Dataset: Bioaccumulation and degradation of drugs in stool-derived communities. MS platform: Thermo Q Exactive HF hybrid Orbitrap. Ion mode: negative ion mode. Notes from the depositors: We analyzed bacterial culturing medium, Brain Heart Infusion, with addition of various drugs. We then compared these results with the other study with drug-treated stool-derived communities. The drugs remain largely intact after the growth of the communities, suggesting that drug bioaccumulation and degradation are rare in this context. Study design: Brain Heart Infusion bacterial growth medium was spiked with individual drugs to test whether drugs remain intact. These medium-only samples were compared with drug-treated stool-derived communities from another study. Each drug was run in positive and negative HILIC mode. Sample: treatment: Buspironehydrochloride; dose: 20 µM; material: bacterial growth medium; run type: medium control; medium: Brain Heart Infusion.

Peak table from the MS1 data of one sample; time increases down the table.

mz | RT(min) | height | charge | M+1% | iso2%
476.164 | 3.02 | 1.3e5 | - | - | -
301.163 | 3.03 | 7.0e5 | 1 | 11 | -
269.089 | 3.03 | 6.3e5 | 1 | 11 | -
191.070 | 3.03 | 6.0e5 | - | - | -
273.157 | 3.03 | 5.4e5 | 1 | 12 | -
203.103 | 3.03 | 3.7e5 | - | - | -
652.343 | 3.03 | 2.4e5 | 1 | 30 | -
235.076 | 3.03 | 1.3e5 | - | - | -
620.218 | 3.03 | 1.3e5 | - | - | -
477.148 | 3.03 | 1.3e5 | - | - | -
260.136 | 3.03 | 6.2e5 | 1 | 10 | -
395.241 | 3.03 | 5.0e5 | 1 | 15 | -
589.280 | 3.03 | 2.9e5 | 2 | 58 | -
405.127 | 3.03 | 1.9e5 | - | - | -
308.155 | 3.03 | 1.9e5 | - | - | -
184.001 | 3.03 | 1.9e5 | - | - | -
616.295 | 3.03 | 1.5e5 | - | - | -
333.178 | 3.03 | 1.5e5 | - | - | -
403.183 | 3.03 | 1.4e5 | - | - | -
487.210 | 3.03 | 1.3e5 | - | - | -
402.200 | 3.04 | 8.1e5 | 1 | 15 | -
259.141 | 3.04 | 7.7e5 | 1 | 10 | 8
333.059 | 3.04 | 7.5e5 | 1 | 10 | -
288.132 | 3.04 | 4.4e5 | - | - | -
287.147 | 3.04 | 2.2e5 | - | - | -
352.108 | 3.04 | 1.6e5 | - | - | -
319.037 | 3.04 | 1.5e5 | - | - | -
191.003 | 3.04 | 1.3e5 | - | - | -
354.062 | 3.04 | 1.3e5 | - | - | -
190.973 | 3.05 | 7.3e5 | 1 | 6 | -
621.201 | 3.05 | 5.9e5 | 1 | 27 | 8
515.320 | 3.05 | 4.2e5 | 1 | 25 | -
361.173 | 3.05 | 3.2e5 | 1 | 16 | -
389.168 | 3.05 | 2.7e5 | - | - | -
360.189 | 3.05 | 2.0e5 | - | - | -
307.151 | 3.05 | 1.3e6 | - | - | -
549.181 | 3.05 | 5.4e5 | 1 | 24 | -
578.689 | 3.05 | 4.0e5 | 2 | 44 | -
324.037 | 3.05 | 3.4e5 | - | - | -
388.184 | 3.05 | 2.6e5 | - | - | -
564.180 | 3.05 | 2.2e5 | - | - | -
492.159 | 3.05 | 2.0e5 | - | - | -
606.075 | 3.05 | 2.0e5 | - | - | -
347.158 | 3.06 | 4.7e5 | 1 | 16 | -
375.152 | 3.06 | 2.0e5 | - | - | -
338.067 | 3.06 | 1.8e5 | - | - | -
113.936 | 3.07 | 8.0e5 | - | - | -
158.978 | 3.07 | 6.4e5 | - | - | -
344.040 | 3.07 | 2.9e5 | 2 | 32 | -
112.600 | 3.07 | 1.2e5 | - | - | -
210.904 | 3.07 | 1.1e6 | - | - | -
79.956 | 3.07 | 2.0e5 | - | - | -
195.859 | 3.07 | 1.7e5 | - | - | -
291.794 | 3.07 | 1.6e5 | - | - | -
158.978 | 3.08 | 1.3e6 | 1 | 9 | 15
196.923 | 3.08 | 1.1e6 | - | - | -
173.926 | 3.08 | 4.6e5 | - | - | -
288.987 | 3.08 | 4.6e5 | - | - | -
97.959 | 3.08 | 3.9e5 | - | - | -
196.885 | 3.08 | 3.2e5 | - | - | -
216.909 | 3.08 | 2.4e5 | - | - | -
129.936 | 3.08 | 1.8e5 | - | - | -
164.934 | 3.08 | 1.5e5 | - | - | -
99.925 | 3.08 | 1.3e5 | - | - | -
111.008 | 3.09 | 1.4e6 | - | - | -
191.065 | 3.09 | 5.5e5 | 1 | 6 | -
421.076 | 3.09 | 4.5e5 | 1 | 18 | -
356.990 | 3.09 | 2.6e5 | - | - | -
174.937 | 3.09 | 1.4e5 | - | - | -
259.023 | 3.09 | 6.0e5 | 1 | 5 | -
282.157 | 3.09 | 5.5e5 | 1 | 14 | -
350.103 | 3.10 | 4.6e5 | 1 | 14 | -
273.193 | 3.10 | 4.1e5 | 1 | 12 | -
301.199 | 3.10 | 3.0e5 | - | - | -
489.055 | 3.10 | 1.2e5 | - | - | -
457.539 | 3.11 | 2.4e5 | - | - | -
530.295 | 3.12 | 1.6e5 | - | - | -
68.995 | 3.12 | 7.3e5 | - | - | -
477.541 | 3.12 | 2.8e5 | 2 | 30 | -
457.047 | 3.12 | 1.3e5 | - | - | -
477.050 | 3.14 | 2.2e5 | - | - | -
111.008 | 3.14 | 1.0e6 | - | - | -
68.995 | 3.14 | 8.4e5 | - | - | -
497.053 | 3.15 | 1.5e5 | 2 | 42 | -
191.065 | 3.19 | 3.5e5 | - | - | -
112.962 | 3.19 | 1.4e5 | - | - | -
61.987 | 3.19 | 3.9e5 | - | - | -
188.933 | 3.19 | 1.4e5 | - | - | -
68.995 | 3.20 | 8.1e5 | - | - | -
146.938 | 3.20 | 1.3e6 | - | - | -
116.071 | 3.20 | 9.2e5 | - | - | -
187.941 | 3.20 | 3.9e5 | - | - | -
128.035 | 3.21 | 1.2e6 | - | - | -
87.008 | 3.21 | 2.7e5 | - | - | -
232.931 | 3.21 | 2.0e5 | - | - | -
68.995 | 3.23 | 8.0e5 | - | - | -
61.987 | 3.24 | 5.0e5 | - | - | -
111.008 | 3.24 | 6.7e5 | - | - | -
190.973 | 3.25 | 3.4e5 | - | - | -
112.963 | 3.25 | 1.4e5 | - | - | -
